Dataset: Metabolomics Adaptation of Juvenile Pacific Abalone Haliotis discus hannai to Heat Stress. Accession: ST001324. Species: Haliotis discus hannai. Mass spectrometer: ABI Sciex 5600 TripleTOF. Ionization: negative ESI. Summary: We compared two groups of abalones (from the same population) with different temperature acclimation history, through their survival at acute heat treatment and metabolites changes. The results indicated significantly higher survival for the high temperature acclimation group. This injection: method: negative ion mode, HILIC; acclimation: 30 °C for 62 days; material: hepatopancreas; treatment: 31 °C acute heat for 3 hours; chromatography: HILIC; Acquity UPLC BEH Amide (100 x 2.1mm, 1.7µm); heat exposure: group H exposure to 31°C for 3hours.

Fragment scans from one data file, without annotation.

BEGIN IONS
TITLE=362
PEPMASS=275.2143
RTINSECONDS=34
79.955 14
80.967 10
119.976 100
153.982 6
248.131 2
END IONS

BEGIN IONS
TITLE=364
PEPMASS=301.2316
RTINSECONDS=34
41.998 19
45.992 10
59.020 10
61.989 100
79.961 8
96.965 10
121.973 10
143.064 10
153.981 10
193.106 10
203.180 10
238.085 10
254.953 65
281.259 10
END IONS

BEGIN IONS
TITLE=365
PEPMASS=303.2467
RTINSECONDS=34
42.000 29
59.014 33
61.992 100
62.986 29
67.054 67
79.953 67
80.964 67
99.024 29
108.973 29
115.004 29
116.053 33
153.981 33
213.079 33
223.047 33
END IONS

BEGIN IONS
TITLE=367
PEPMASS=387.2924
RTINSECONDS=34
59.014 100
61.990 4
369.017 3
END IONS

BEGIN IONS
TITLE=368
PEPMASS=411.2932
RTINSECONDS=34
59.015 100
382.903 2
END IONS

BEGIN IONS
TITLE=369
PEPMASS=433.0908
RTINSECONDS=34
61.989 24
109.024 10
116.053 8
137.021 8
153.986 8
178.056 14
206.048 61
213.062 10
218.045 10
236.053 10
262.084 10
305.085 100
335.102 14
353.109 78
END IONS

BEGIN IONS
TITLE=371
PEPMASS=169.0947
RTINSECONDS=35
59.015 67
61.992 33
65.003 67
69.037 100
80.968 29
95.047 33
96.961 67
97.072 67
99.927 29
107.052 29
109.073 67
122.038 67
125.097 67
126.023 33
END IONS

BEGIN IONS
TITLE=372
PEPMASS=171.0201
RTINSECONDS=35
79.957 100
107.050 30
END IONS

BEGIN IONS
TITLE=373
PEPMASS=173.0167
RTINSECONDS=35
61.981 2
79.957 30
81.952 100
107.048 77
109.057 4
169.972 2
171.013 30
END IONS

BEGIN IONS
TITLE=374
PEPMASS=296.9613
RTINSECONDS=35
42.004 2
61.989 10
79.958 15
80.964 94
89.966 5
93.972 5
96.961 5
119.977 100
134.060 5
136.074 5
153.981 45
173.070 5
183.009 13
253.067 7
END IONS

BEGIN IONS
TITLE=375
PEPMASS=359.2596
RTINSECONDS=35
59.014 100
61.988 9
80.967 11
119.976 6
124.008 6
153.979 6
177.019 6
219.036 6
229.007 9
230.016 9
273.036 11
279.227 9
282.014 19
303.054 9
END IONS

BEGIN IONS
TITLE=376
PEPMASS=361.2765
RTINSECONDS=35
59.014 100
61.989 3
END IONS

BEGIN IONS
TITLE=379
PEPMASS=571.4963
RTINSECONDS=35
61.990 100
63.092 6
79.955 7
80.964 6
95.974 6
96.960 6
119.976 14
153.986 14
171.011 14
241.004 14
253.217 14
370.309 7
442.292 78
487.092 7
END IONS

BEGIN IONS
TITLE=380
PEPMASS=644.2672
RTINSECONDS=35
45.997 4
61.988 100
62.918 3
64.038 3
119.985 4
153.988 8
403.056 8
463.053 11
501.086 8
519.219 4
540.219 4
559.080 4
564.112 11
581.253 11
END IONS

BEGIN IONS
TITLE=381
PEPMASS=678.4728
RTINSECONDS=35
61.991 100
80.962 13
110.976 15
119.979 15
121.971 15
123.018 13
154.092 13
199.013 13
233.061 13
242.013 13
463.092 15
581.236 30
644.308 15
644.462 15
END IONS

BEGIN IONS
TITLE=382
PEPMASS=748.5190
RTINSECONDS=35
45.994 20
59.018 17
61.991 80
119.979 20
171.013 17
269.871 17
277.155 17
285.081 17
296.049 17
296.942 17
310.074 17
329.980 17
678.458 100
746.145 20
END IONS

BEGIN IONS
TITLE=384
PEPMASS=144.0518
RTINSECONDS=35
41.003 12
42.000 4
57.976 17
61.990 50
65.998 12
80.918 4
90.034 8
111.991 4
114.033 4
115.043 100
116.051 70
117.034 17
126.035 44
142.032 21
END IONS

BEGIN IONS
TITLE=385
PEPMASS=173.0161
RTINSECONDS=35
79.958 6
81.954 100
82.895 4
106.040 4
107.049 28
109.058 4
126.035 4
144.046 11
END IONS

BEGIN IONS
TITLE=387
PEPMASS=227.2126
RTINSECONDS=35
59.014 8
61.986 3
68.994 3
69.989 13
72.993 3
79.961 8
80.963 8
83.000 3
96.963 5
118.999 3
123.062 3
127.058 100
137.105 5
151.011 3
END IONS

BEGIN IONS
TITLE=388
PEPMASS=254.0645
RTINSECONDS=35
41.999 12
48.974 12
61.988 17
63.963 17
79.956 100
80.964 69
96.960 17
106.983 17
111.930 12
119.984 17
127.060 12
131.038 17
172.084 29
174.056 17
END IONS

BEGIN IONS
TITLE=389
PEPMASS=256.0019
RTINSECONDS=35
59.015 7
61.989 7
79.957 11
80.966 5
96.960 4
107.051 7
119.979 5
148.083 9
171.009 100
176.074 4
193.088 4
END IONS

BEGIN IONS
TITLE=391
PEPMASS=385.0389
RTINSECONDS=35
59.017 4
61.990 13
97.028 7
119.976 4
163.002 19
165.020 17
178.088 7
190.995 100
193.012 24
218.994 18
313.030 20
339.011 9
357.025 15
367.003 70
END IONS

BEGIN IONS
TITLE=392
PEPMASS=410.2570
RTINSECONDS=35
59.016 50
79.957 100
124.010 80
END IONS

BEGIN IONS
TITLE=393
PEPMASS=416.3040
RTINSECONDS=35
59.014 8
61.989 7
410.237 100
END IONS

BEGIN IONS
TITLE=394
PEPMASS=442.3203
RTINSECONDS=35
42.001 4
59.016 4
61.990 40
63.996 2
79.960 4
81.961 2
119.980 2
124.013 2
153.984 2
171.016 4
203.033 2
241.010 2
370.317 6
416.285 100
END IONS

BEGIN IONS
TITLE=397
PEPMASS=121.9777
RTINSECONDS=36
81.955 100
END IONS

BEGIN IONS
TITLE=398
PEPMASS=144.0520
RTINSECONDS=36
41.002 8
57.974 26
61.986 33
65.998 26
81.952 5
90.035 5
99.927 3
111.989 8
114.036 7
115.043 100
116.050 66
117.036 12
126.034 58
142.029 28
END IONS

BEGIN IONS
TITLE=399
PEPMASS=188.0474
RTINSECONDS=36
59.014 2
63.961 3
64.969 2
79.956 100
80.964 16
106.980 19
116.048 3
144.046 14
END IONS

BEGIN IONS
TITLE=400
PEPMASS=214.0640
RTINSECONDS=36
79.957 100
80.967 12
94.977 5
106.069 3
106.981 14
END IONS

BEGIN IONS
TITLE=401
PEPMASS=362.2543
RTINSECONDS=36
59.014 78
79.958 100
106.981 81
124.008 41
END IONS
